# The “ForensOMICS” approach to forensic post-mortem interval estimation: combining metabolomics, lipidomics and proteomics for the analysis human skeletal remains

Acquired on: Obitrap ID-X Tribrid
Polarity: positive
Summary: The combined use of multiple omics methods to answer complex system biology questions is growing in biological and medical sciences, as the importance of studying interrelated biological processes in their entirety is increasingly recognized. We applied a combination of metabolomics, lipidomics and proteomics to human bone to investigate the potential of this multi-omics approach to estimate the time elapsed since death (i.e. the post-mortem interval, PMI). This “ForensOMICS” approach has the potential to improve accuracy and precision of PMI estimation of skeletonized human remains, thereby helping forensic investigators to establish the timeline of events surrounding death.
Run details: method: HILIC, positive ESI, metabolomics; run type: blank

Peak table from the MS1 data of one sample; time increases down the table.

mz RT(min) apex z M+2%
535.335 1.95 2.2e6 2 -
309.227 1.95 7.9e5 - -
719.503 1.95 6.8e5 2 -
741.516 1.95 4.8e5 2 -
572.069 1.95 4.6e5 - -
607.095 1.96 1.3e7 3 -
553.725 1.96 1.0e7 3 -
568.400 1.96 8.9e6 3 -
901.625 1.96 5.9e6 2 -
843.583 1.96 5.6e6 2 -
557.348 1.96 1.8e6 2 -
173.458 1.96 1.6e6 - -
763.528 1.96 3.9e5 - -
621.770 1.97 8.6e6 3 -
583.075 1.97 5.5e6 3 -
636.445 1.97 5.3e6 3 -
923.638 1.97 4.0e6 2 -
865.596 1.97 3.4e6 2 -
887.609 1.97 2.8e6 2 -
945.651 1.97 2.6e6 2 -
579.361 1.97 1.3e6 2 -
130.159 1.97 7.0e5 - -
586.745 1.97 5.3e5 - -
741.458 1.97 3.0e5 - -
267.156 1.97 2.8e5 - -
754.520 1.97 2.7e5 - -
471.796 1.97 2.7e5 - -
597.751 1.98 4.4e6 3 -
967.664 1.98 1.3e6 2 -
273.167 1.98 3.9e5 - -
612.426 1.99 3.9e6 3 -
651.121 1.99 3.5e6 3 -
251.185 1.99 2.9e6 1 -
665.796 1.99 2.7e6 3 -
627.101 1.99 2.7e6 3 -
680.472 1.99 2.6e6 3 -
244.190 1.99 1.8e6 1 -
909.622 1.99 1.5e6 2 -
989.677 1.99 1.2e6 2 -
601.374 1.99 1.1e6 2 -
623.387 1.99 9.2e5 2 -
453.369 1.99 5.1e5 - -
227.164 1.99 3.8e5 - -
613.764 1.99 3.6e5 - -
640.390 1.99 3.5e5 - -
226.180 2.00 4.8e6 1 -
641.777 2.00 2.7e6 3 -
656.452 2.00 1.7e6 3 -
695.147 2.00 1.5e6 3 -
931.635 2.00 1.2e6 2 -
709.822 2.00 1.2e6 3 -
266.172 2.00 9.5e5 - -
953.648 2.00 7.9e5 2 -
645.400 2.00 6.9e5 2 -
975.662 2.00 6.7e5 2 -
728.442 2.00 4.7e5 1 -
684.416 2.00 3.2e5 - -
216.196 2.00 2.9e5 - -
681.809 2.00 2.4e5 - -
559.139 2.00 2.2e5 - -
671.128 2.01 1.3e6 3 -
685.803 2.01 8.0e5 3 -
724.498 2.01 6.5e5 3 -
739.173 2.01 6.4e5 3 -
700.813 2.01 6.1e5 - -
715.154 2.01 4.7e5 3 -
667.413 2.01 4.3e5 2 -
701.147 2.01 3.9e5 3 -
997.674 2.01 3.8e5 2 -
772.468 2.01 3.8e5 1 -
816.494 2.01 3.4e5 - -
689.426 2.01 2.6e5 - -
753.848 2.01 2.2e5 3 -
439.278 2.01 4.3e5 2 -
295.211 2.01 3.8e5 - -
729.829 2.01 2.7e5 3 -
326.378 2.02 9.1e6 1 3
461.291 2.02 5.2e5 2 -
212.164 2.02 4.9e5 - -
483.304 2.02 4.9e5 2 -
505.317 2.02 4.0e5 2 -
332.331 2.03 2.9e6 1 -
237.169 2.03 1.0e6 1 -
298.347 2.03 8.0e5 1 -
340.358 2.03 3.2e5 - -
637.469 2.04 9.1e6 2 -
615.456 2.04 8.6e6 2 -
659.482 2.04 8.5e6 2 -
593.443 2.04 7.6e6 2 -
571.429 2.04 6.5e6 2 -
601.440 2.04 5.4e6 2 -
623.453 2.04 5.4e6 2 -
579.427 2.04 5.3e6 2 -
645.466 2.04 5.2e6 2 -
549.417 2.04 4.9e6 2 -
667.480 2.04 4.8e6 2 -
557.414 2.04 4.4e6 2 -
689.492 2.04 4.2e6 2 -
535.401 2.04 4.0e6 2 -
527.403 2.04 3.3e6 2 -
